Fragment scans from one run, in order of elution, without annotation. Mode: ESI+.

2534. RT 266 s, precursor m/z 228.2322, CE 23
mz: 228.2321
Rel. Int.: 100

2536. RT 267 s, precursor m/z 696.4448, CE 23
mz: 89.0601, 184.0732, 222.9590, 244.1753, 339.2827, 389.1846, 460.0309, 521.2548, 535.3282, 548.3325, 619.4196, 647.4149, 662.4397
Rel. Int.: 4, 100, 4, 4, 5, 5, 5, 5, 11, 7, 8, 11, 41

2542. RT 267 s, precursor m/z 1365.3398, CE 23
mz: 193.0498, 385.0915, 386.0954, 577.1337, 578.1367, 770.1801, 771.1810, 772.1859, 839.5309, 983.2030, 1175.2312, 1347.3120, 1348.3123, 1348.5071
Rel. Int.: 16, 6, 7, 5, 10, 8, 6, 6, 4, 6, 4, 10, 100, 6

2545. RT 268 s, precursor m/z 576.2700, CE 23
mz: 65.9568, 85.9021, 120.9659, 164.0085, 193.0496, 200.1584, 235.1770, 321.7339, 413.2688, 435.2510, 487.2232, 519.1428, 533.2269, 576.2663
Rel. Int.: 4, 4, 5, 30, 12, 4, 4, 5, 9, 49, 7, 5, 100, 68

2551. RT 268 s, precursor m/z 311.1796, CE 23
mz: 70.0811, 91.0543, 105.0698, 202.0891, 311.1798
Rel. Int.: 45, 62, 100, 76, 100

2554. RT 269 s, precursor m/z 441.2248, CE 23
mz: 79.8995, 192.8271, 254.0640, 441.2245
Rel. Int.: 2, 2, 2, 100

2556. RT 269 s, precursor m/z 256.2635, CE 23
mz: 256.2632
Rel. Int.: 100

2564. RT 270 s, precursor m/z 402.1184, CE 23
mz: 54.9286, 63.8848, 316.0365
Rel. Int.: 96, 99, 100

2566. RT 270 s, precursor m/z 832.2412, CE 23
mz: 93.8742, 102.0552, 167.0554, 221.0851, 239.0953, 281.0518, 299.0618, 355.0709, 400.3114, 415.0372, 429.0888, 482.5559, 503.1082, 552.3096
Rel. Int.: 11, 9, 8, 17, 12, 10, 39, 100, 8, 21, 19, 9, 10, 9

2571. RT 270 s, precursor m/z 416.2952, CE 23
mz: 116.0035, 171.8285, 208.2656, 282.7679, 315.3591
Rel. Int.: 100, 90, 88, 91, 87

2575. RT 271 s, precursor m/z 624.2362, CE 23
mz: 72.9194, 184.0733, 185.0770, 239.0954, 245.9556, 295.1024, 314.8928, 369.1209
Rel. Int.: 4, 100, 10, 4, 4, 7, 4, 5

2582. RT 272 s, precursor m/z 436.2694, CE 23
mz: 79.9467, 105.9213, 108.9937, 202.0658, 202.0891, 222.9237, 333.6768
Rel. Int.: 46, 48, 47, 80, 100, 52, 45

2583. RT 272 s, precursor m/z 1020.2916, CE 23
mz: 146.9757, 193.0499, 255.7954, 292.0806, 335.2196, 385.0922, 417.8732, 427.1389, 743.9327, 773.3441, 917.1931, 1003.2645, 1004.2692
Rel. Int.: 2, 10, 2, 2, 2, 10, 2, 6, 2, 3, 4, 100, 9

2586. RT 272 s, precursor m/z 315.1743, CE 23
mz: 202.8281, 228.9351
Rel. Int.: 100, 96

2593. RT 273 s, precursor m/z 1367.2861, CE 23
mz: 1350.3138, 1367.2845
Rel. Int.: 1, 100

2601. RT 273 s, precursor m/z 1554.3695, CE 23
mz: 193.0494, 379.7018, 385.0919, 496.2149, 577.1331, 769.1763, 961.2162, 965.0432, 1091.8044, 1210.6801, 1282.9270, 1367.2874, 1537.3440, 1538.3516
Rel. Int.: 21, 2, 22, 2, 18, 23, 18, 2, 2, 3, 2, 4, 100, 9

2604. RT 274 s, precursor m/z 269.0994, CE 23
mz: 269.0991
Rel. Int.: 100

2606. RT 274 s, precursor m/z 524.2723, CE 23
mz: 184.0733, 185.0767, 186.0776, 481.2314, 524.2722
Rel. Int.: 100, 6, 3, 3, 40

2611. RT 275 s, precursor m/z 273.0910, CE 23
mz: 92.0274, 273.0909
Rel. Int.: 1, 100

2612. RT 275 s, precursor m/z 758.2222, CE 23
mz: 149.0449, 167.0556, 221.0847, 225.0433, 239.0951, 281.0507, 295.1034, 299.0618, 341.0178, 355.0700, 359.0286, 415.0370, 429.0886, 503.1074
Rel. Int.: 11, 8, 22, 11, 19, 37, 9, 100, 15, 45, 31, 43, 60, 49

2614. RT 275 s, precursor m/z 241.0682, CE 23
mz: 59.9354, 76.0358, 96.8960, 141.8465, 175.8435, 241.0679
Rel. Int.: 7, 7, 8, 7, 8, 100

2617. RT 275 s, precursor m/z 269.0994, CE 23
mz: 56.0142, 63.0721, 186.1203, 209.7827
Rel. Int.: 98, 98, 100, 91

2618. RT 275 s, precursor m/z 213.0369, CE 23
mz: 51.9843, 58.9127, 73.1065, 104.0205, 112.0344, 139.0022, 213.0368
Rel. Int.: 56, 47, 46, 47, 49, 69, 100

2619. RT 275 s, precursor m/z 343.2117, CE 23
mz: 59.9772, 153.8771, 177.9220
Rel. Int.: 84, 100, 89

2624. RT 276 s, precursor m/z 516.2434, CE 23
mz: 84.0147, 113.1479, 182.9650, 183.9883, 195.0996, 207.0260, 302.2754, 331.7099, 413.7445, 516.2427
Rel. Int.: 1, 1, 1, 1, 1, 1, 1, 1, 2, 100

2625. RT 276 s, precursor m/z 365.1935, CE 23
mz: 95.9802, 103.0863, 200.0628, 202.0657, 269.8545, 269.9467, 272.0095, 318.2497, 365.1928
Rel. Int.: 3, 3, 2, 5, 3, 3, 3, 3, 100

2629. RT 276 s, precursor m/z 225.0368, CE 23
mz: 77.9705
Rel. Int.: 100

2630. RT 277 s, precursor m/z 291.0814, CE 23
mz: 114.0639, 125.1540, 199.9150, 249.1856, 291.0820
Rel. Int.: 38, 36, 37, 43, 100

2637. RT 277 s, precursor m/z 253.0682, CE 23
mz: 90.0230, 130.0094, 151.0273, 253.0680
Rel. Int.: 60, 64, 59, 100

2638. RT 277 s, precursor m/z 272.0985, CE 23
mz: 56.9993, 228.0470, 272.0976
Rel. Int.: 1, 1, 100

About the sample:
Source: Homo sapiens
Instrument: Thermo Orbitrap Exploris 240
Preparation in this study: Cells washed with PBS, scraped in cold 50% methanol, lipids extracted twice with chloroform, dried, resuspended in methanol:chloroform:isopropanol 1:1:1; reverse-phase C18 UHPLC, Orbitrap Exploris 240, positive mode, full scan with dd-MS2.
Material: cultured fibroblast cells
Treatment: mock infection
Strain: HFF-hTERT fibroblasts
Time: 48 hours post infection
Sample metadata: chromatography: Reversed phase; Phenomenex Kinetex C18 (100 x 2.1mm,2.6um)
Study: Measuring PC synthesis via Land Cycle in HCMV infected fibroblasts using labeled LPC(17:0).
